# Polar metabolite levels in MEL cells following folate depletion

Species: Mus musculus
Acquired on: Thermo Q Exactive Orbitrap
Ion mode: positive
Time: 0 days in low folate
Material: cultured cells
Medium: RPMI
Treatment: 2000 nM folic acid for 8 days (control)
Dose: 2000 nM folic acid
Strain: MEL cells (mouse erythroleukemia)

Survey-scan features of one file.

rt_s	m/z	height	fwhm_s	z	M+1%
20	74.096	7.4e6	10	-	-
31	74.096	4.7e6	7	-	-
51	124.087	1.5e6	7	-	-
88	124.087	1.8e6	6	-	-
94	838.557	3.1e6	7	1	45
94	385.273	2.6e6	6	1	29
94	884.541	1.5e6	7	1	82
94	577.518	1.5e6	7	1	48
94	339.289	2.9e6	4	1	21
96	930.424	1.9e6	6	1	62
96	810.528	1.7e6	7	1	45
96	836.542	1.5e6	7	1	45
96	902.573	1.3e6	9	1	61
96	762.527	1.1e6	7	-	-
96	904.587	1.1e6	10	1	52
96	812.542	1.1e6	7	-	-
96	784.512	1.0e6	10	1	50
96	625.517	9.3e5	9	1	47
97	902.392	2.1e6	9	1	54
97	885.365	1.6e6	9	1	43
97	81.393	1.3e6	7	-	-
97	87.175	9.2e5	6	-	-
98	436.341	1.3e7	9	1	28
98	806.567	1.2e7	11	1	49
98	832.583	1.1e7	11	1	49
98	834.598	8.1e6	11	1	55
98	81.394	5.1e6	7	-	-
98	792.588	2.9e6	11	1	56
98	764.519	2.6e6	13	1	65
98	149.023	2.4e6	13	-	-
98	768.549	2.4e6	17	1	40
98	738.505	1.7e6	13	1	41
98	790.535	1.6e6	11	1	51
98	724.526	1.3e6	17	1	55
98	536.165	1.3e6	7	1	55
98	818.603	1.2e6	9	1	48
98	750.538	1.2e6	14	1	55
98	610.182	1.2e6	9	1	61
98	856.582	1.1e6	10	1	54
98	792.551	9.9e5	11	1	56
98	684.201	9.5e5	9	1	48
98	854.567	9.4e5	10	1	46
98	771.570	8.8e5	10	-	-
98	798.598	8.7e5	14	-	-
99	391.283	1.6e7	9	1	26
100	760.582	1.3e8	16	1	46
100	732.552	1.2e8	14	1	42
100	758.567	1.1e8	13	1	47
100	786.598	8.3e7	16	1	50
100	784.583	3.1e7	13	1	43
100	746.604	3.0e7	19	1	46
100	730.537	2.7e7	13	1	44
100	718.573	2.4e7	16	1	41
100	744.589	1.8e7	16	1	47
100	808.583	1.7e7	13	1	50
100	782.567	1.5e7	14	1	46
100	706.536	1.4e7	16	1	41
100	756.552	1.3e7	13	1	51
100	746.568	1.2e7	14	1	45
100	772.619	1.1e7	17	1	52
100	810.598	8.7e6	14	1	52
100	780.552	7.6e6	14	1	50
100	770.603	7.0e6	16	1	55
100	744.552	6.0e6	14	1	43
100	84.509	5.5e6	16	-	-
100	718.537	5.5e6	14	1	51
100	766.535	5.2e6	14	1	41
100	768.588	4.9e6	14	1	48
100	84.285	4.8e6	10	-	-
100	794.602	4.1e6	13	1	47
100	740.521	3.9e6	14	1	49
100	754.536	3.6e6	11	1	38
100	87.399	3.5e6	10	-	-
100	804.552	3.0e6	11	1	56
100	692.556	3.0e6	16	1	44
100	716.557	3.0e6	13	1	47
100	84.620	2.4e6	16	-	-
100	81.505	2.3e6	13	-	-
100	796.618	2.1e6	16	1	59
100	84.396	2.1e6	13	-	-
100	766.571	2.1e6	11	1	52
100	702.505	2.0e6	13	-	-
100	87.511	1.8e6	13	-	-
100	830.568	1.7e6	11	1	52
100	778.536	1.6e6	13	1	63
100	742.535	1.5e6	13	1	41
100	800.614	1.5e6	14	-	-
100	703.509	1.4e6	9	-	-
100	84.507	1.4e6	26	-	-
100	84.283	1.4e6	11	-	-
100	82.955	1.3e6	16	-	-
100	802.592	1.3e6	9	1	41
100	87.175	1.3e6	6	-	-
100	692.520	1.3e6	13	1	54
100	81.170	1.2e6	10	-	-
100	690.504	1.1e6	16	1	49
100	79.841	1.1e6	10	-	-
100	87.398	9.8e5	11	-	-
100	752.519	9.2e5	13	1	56
101	704.521	2.4e7	14	1	43
101	772.582	9.2e6	17	1	49
101	678.505	7.5e6	14	1	40
101	776.578	3.9e6	11	1	45
101	703.573	3.5e6	23	-	-
101	814.630	2.9e6	20	1	48
101	742.573	2.5e6	13	1	73
101	716.521	1.8e6	11	1	34
101	690.541	1.8e6	14	1	50
101	676.489	1.8e6	13	1	43
101	728.521	1.6e6	14	1	59
101	748.545	1.5e6	13	1	61
101	770.566	1.5e6	17	-	-
101	820.618	1.4e6	13	-	-
101	78.279	1.1e6	7	-	-
101	774.561	1.1e6	13	-	-
101	811.665	1.0e6	30	1	63
101	444.308	6.4e6	12	1	24
101	454.373	1.0e6	12	-	-
103	399.250	2.0e7	11	1	22
104	498.399	8.9e5	10	-	-
104	528.410	9.4e5	11	1	33
105	393.285	3.9e7	11	1	22
105	376.258	7.4e6	13	1	26
105	440.357	1.5e6	10	1	24
105	484.383	1.2e6	12	1	33
105	701.557	1.1e6	14	-	-
105	462.414	8.7e5	13	-	-
105	733.589	8.7e5	21	-	-
106	421.316	2.1e7	11	1	24
106	396.331	1.2e6	11	-	-
106	434.383	1.1e6	16	1	40
106	426.341	8.8e5	11	1	18
107	436.399	4.1e6	17	1	29
107	408.367	3.8e6	16	1	22
107	449.348	3.5e6	11	1	31
107	391.341	1.8e6	14	1	22
107	380.336	1.4e6	14	1	22
107	352.305	1.2e6	13	1	22
107	327.007	9.9e5	11	-	-
107	359.203	9.0e5	10	-	-
108	343.187	1.4e6	10	1	19
110	344.219	1.6e6	7	1	13
110	732.586	1.4e6	19	-	-
110	704.576	1.2e6	27	-	-
110	775.638	1.2e6	29	-	-
110	583.323	9.6e5	16	1	35
110	585.270	8.7e5	13	1	37
110	299.161	4.0e6	7	1	12
111	524.371	6.1e6	19	1	33
111	508.375	2.3e6	19	-	-
111	228.149	1.6e6	10	1	13
114	522.355	1.1e7	18	1	31
114	228.195	2.0e6	32	-	-
114	813.682	9.8e5	58	-	-
114	480.308	9.2e5	15	1	28
114	496.339	2.2e7	17	1	27
114	482.360	5.1e6	18	1	28
114	288.289	9.5e5	20	1	27
116	494.324	4.0e6	15	1	28
116	331.204	2.1e6	10	1	25
116	273.253	1.2e6	23	1	15
116	158.154	9.5e5	17	-	-
116	264.180	1.0e6	7	-	-
117	217.107	3.8e6	9	1	9
117	234.133	1.3e6	7	-	-
117	262.164	1.1e6	7	-	-
117	236.149	1.1e6	9	-	-
117	219.122	1.0e6	9	-	-
117	113.060	9.8e5	9	-	-
117	272.131	3.3e6	9	1	14
118	251.185	1.3e6	7	1	15
119	468.308	2.1e6	14	1	27
120	230.211	3.6e6	11	1	13
120	275.269	1.3e6	10	-	-
120	520.336	1.2e6	17	1	35
121	476.306	1.8e6	8	1	19
121	216.195	1.0e6	10	-	-
121	230.247	9.3e5	11	-	-
123	113.107	2.6e6	268	1	9
123	432.279	2.1e6	7	1	19
124	244.190	8.1e6	7	1	14
124	289.248	6.9e6	6	1	20
124	226.180	4.8e6	7	1	13
124	146.117	1.8e6	7	-	-
124	124.087	1.7e6	6	-	-
124	180.102	1.2e6	10	-	-
124	298.273	9.9e5	16	1	17
124	388.253	2.6e6	7	1	18
124	343.295	1.6e6	11	-	-
127	300.289	4.9e6	21	1	19
127	286.164	1.1e6	7	1	20
127	344.227	3.6e6	7	1	14
128	164.074	1.1e6	7	-	-
130	135.101	1.4e6	7	-	-
130	478.300	1.4e6	6	1	22
130	245.186	9.9e5	10	-	-
130	453.343	4.3e6	9	1	26
130	283.175	1.5e6	5	1	18
130	380.255	1.1e6	10	1	24
130	272.258	9.0e5	20	1	22
130	498.400	8.8e5	10	-	-
131	300.201	6.0e6	4	1	10
131	243.099	2.3e6	6	-	-
131	328.232	1.1e6	4	1	19
131	219.112	9.0e5	10	-	-
133	239.148	1.6e7	6	1	9
133	256.175	8.1e6	4	1	10
133	284.206	3.7e6	4	1	11
133	218.084	2.0e6	6	-	-
133	284.196	1.7e6	8	1	17
133	192.159	1.6e6	7	-	-
133	196.097	1.0e6	12	1	13
133	176.074	1.0e6	4	-	-
139	240.180	3.9e6	16	1	10
140	195.123	2.2e7	16	1	9
140	212.149	1.8e6	16	1	8
144	114.091	1.8e6	13	1	8
146	215.978	1.6e6	12	1	9
147	227.175	6.2e6	19	1	13
152	151.096	6.1e6	6	-	-
152	332.330	3.2e6	44	-	-
152	226.083	1.4e6	12	1	8
152	181.026	1.3e6	12	-	-
159	124.087	1.3e6	6	-	-
160	168.123	5.0e6	15	1	7
162	151.096	1.4e7	13	1	7
162	196.154	2.5e6	15	1	9
168	130.086	4.1e6	19	1	6
168	298.096	3.3e6	16	1	11
173	202.180	1.8e6	26	1	12
179	187.053	1.6e6	20	-	-
184	123.055	4.2e7	10	1	7
187	338.341	1.8e6	196	-	-
187	268.175	9.7e5	13	-	-
188	170.092	4.0e6	13	1	8
191	355.063	1.8e6	15	1	21
216	124.087	2.0e6	6	-	-
217	170.081	1.9e7	7	-	-
217	232.154	2.9e6	23	-	-
219	139.050	8.8e5	22	-	-
220	171.084	1.8e6	16	-	-
220	152.070	1.0e6	16	1	9
223	118.122	1.8e6	18	1	6
226	150.112	1.2e6	20	-	-
228	168.065	1.4e6	16	1	9
238	124.087	1.4e6	6	-	-
266	134.027	2.2e6	28	-	-
267	220.118	1.1e7	45	1	10
274	245.095	1.6e6	39	-	-
274	218.138	1.3e6	22	1	11
275	281.099	2.5e6	22	1	12
280	117.085	2.5e7	16	1	3
280	176.113	9.1e6	6	-	-
280	233.162	1.3e6	14	1	7
282	129.105	2.6e6	7	-	-
282	215.139	1.4e6	35	1	11
286	241.154	1.7e6	29	-	-
286	74.096	1.3e6	7	-	-
286	124.087	1.2e6	9	-	-
292	74.096	1.2e6	9	-	-
293	176.113	4.6e7	19	-	-
293	166.086	2.0e7	19	1	10
293	129.105	1.0e7	17	-	-
293	120.081	5.6e6	17	1	9
293	172.106	3.7e6	17	-	-
293	175.110	3.5e6	19	-	-
293	126.101	9.1e5	17	-	-
305	124.087	1.3e6	6	-	-
319	142.062	1.6e6	17	-	-
319	112.050	1.6e6	17	-	-
319	137.046	1.3e6	17	1	5
322	132.102	1.2e7	7	-	-
322	139.119	8.6e6	7	-	-
328	139.119	2.0e7	6	-	-
328	74.096	1.5e6	33	-	-
332	132.102	2.9e7	10	1	7
332	162.076	5.8e6	6	-	-
335	86.096	5.8e6	11	1	6
335	138.116	9.3e5	19	-	-
337	74.096	1.4e6	9	-	-
338	171.113	2.1e6	240	-	-
338	115.123	1.2e6	9	-	-
338	182.165	9.9e5	276	-	-
342	130.050	1.2e6	9	-	-
344	216.098	1.1e6	19	-	-
347	204.123	3.5e6	22	-	-
348	162.076	4.6e7	10	-	-
350	130.159	1.9e6	6	-	-
351	74.096	1.3e6	14	-	-
354	162.076	5.7e7	6	-	-
354	112.050	4.3e6	9	1	5
354	130.050	2.5e6	11	-	-
355	130.159	1.9e6	7	1	11
355	145.049	1.7e6	14	1	7
357	127.061	7.0e6	17	1	4
360	132.102	3.3e7	20	-	-
360	86.096	7.7e6	10	1	5
360	163.079	4.5e6	26	1	11
360	130.050	3.1e6	6	-	-
360	145.049	1.9e6	13	-	-
360	92.110	1.7e6	19	-	-
361	139.119	1.8e7	20	-	-
361	116.071	1.9e6	24	-	-
365	150.058	1.8e6	7	-	-
367	74.096	1.5e6	6	-	-
372	156.072	5.4e6	9	-	-
381	188.070	1.2e6	23	1	14
383	205.097	2.5e6	20	1	11
383	216.134	1.4e6	22	-	-
385	156.072	1.3e7	19	-	-
385	150.058	1.1e7	23	1	6
385	138.048	2.6e6	23	-	-
390	282.119	8.9e5	19	1	12
393	204.086	3.8e6	20	1	8
393	244.079	1.0e6	20	-	-
393	267.155	3.6e6	19	-	-
394	222.097	2.9e6	22	1	9
395	186.076	1.2e6	20	-	-
403	224.112	9.8e5	16	1	9
409	115.123	1.4e6	118	-	-
413	152.057	4.0e6	16	1	6
422	184.181	1.3e6	286	1	11
426	219.097	2.8e6	13	1	8
429	181.028	1.6e6	33	1	7
429	140.002	1.3e6	34	1	6
429	166.072	9.8e5	16	-	-
433	205.118	5.7e6	11	1	8
433	189.087	4.5e6	9	1	9
433	139.050	2.9e6	9	-	-
433	205.082	2.2e6	11	1	9
433	130.050	2.0e6	9	-	-
436	194.048	3.6e6	11	-	-
436	187.108	3.6e6	9	1	8
436	352.123	1.7e6	7	1	10
436	190.107	1.5e6	9	-	-
436	165.066	1.2e6	9	-	-
436	146.980	1.1e6	95	-	-
437	282.083	1.1e6	7	1	12
438	118.086	9.7e6	121	-	-
438	124.100	7.5e6	11	-	-
438	166.072	2.7e6	16	1	6
438	74.096	2.0e6	67	-	-
438	77.091	1.1e6	11	-	-
440	152.047	1.3e6	220	-	-
440	175.071	8.7e5	14	-	-
442	116.066	3.5e6	11	-	-
442	240.109	1.7e6	21	-	-
442	116.077	1.2e6	16	-	-
442	116.036	1.2e6	18	-	-
442	116.064	9.6e5	16	-	-
442	116.085	8.9e5	11	-	-
442	116.057	8.5e5	16	-	-
445	116.074	4.2e6	16	-	-
445	116.076	1.7e6	18	-	-
445	219.019	1.3e6	21	-	-
445	327.158	8.7e5	19	1	21
447	116.071	6.7e8	18	1	0
447	122.084	4.8e7	14	-	-
447	117.074	4.0e7	18	1	3
447	70.065	1.3e7	18	1	6
447	231.134	2.3e6	16	1	11
449	116.066	4.4e6	14	-	-
449	241.154	2.2e6	23	1	15
449	121.081	1.7e6	18	-	-
449	116.104	1.4e6	18	-	-
449	75.076	1.1e6	18	-	-
456	136.076	1.7e6	7	-	-
458	171.113	2.1e6	137	-	-
461	182.081	2.9e7	14	1	9
461	192.108	2.0e7	16	-	-
461	122.081	7.3e6	14	1	4
461	165.055	4.3e6	14	1	10
461	174.085	2.5e6	14	-	-
461	145.099	1.9e6	14	-	-
461	188.101	1.3e6	14	-	-
461	191.105	1.2e6	16	-	-
461	123.044	9.4e5	14	-	-
463	206.102	5.3e6	21	1	9
463	144.982	2.6e6	139	-	-
474	162.112	1.2e7	14	1	8
479	810.132	1.9e6	16	1	28
481	170.129	8.6e5	30	1	10
486	385.128	9.0e5	14	1	14
495	173.092	5.9e6	16	1	8
495	244.129	1.1e6	14	1	10
498	166.053	1.9e6	14	1	5
499	306.129	2.4e7	15	1	12
504	204.086	1.9e6	14	1	8
507	344.090	4.7e6	12	1	13
508	269.039	1.7e6	10	1	6
508	292.115	1.2e6	10	-	-
509	247.057	1.6e7	12	1	6
511	390.114	2.7e6	14	1	14
514	237.108	8.0e6	9	1	8
514	247.139	7.1e6	11	1	10
514	74.096	2.3e6	51	1	5
515	383.399	1.2e6	11	1	35
515	327.129	8.6e5	10	1	11
516	212.095	2.4e7	18	1	7
516	238.092	3.2e6	9	1	8
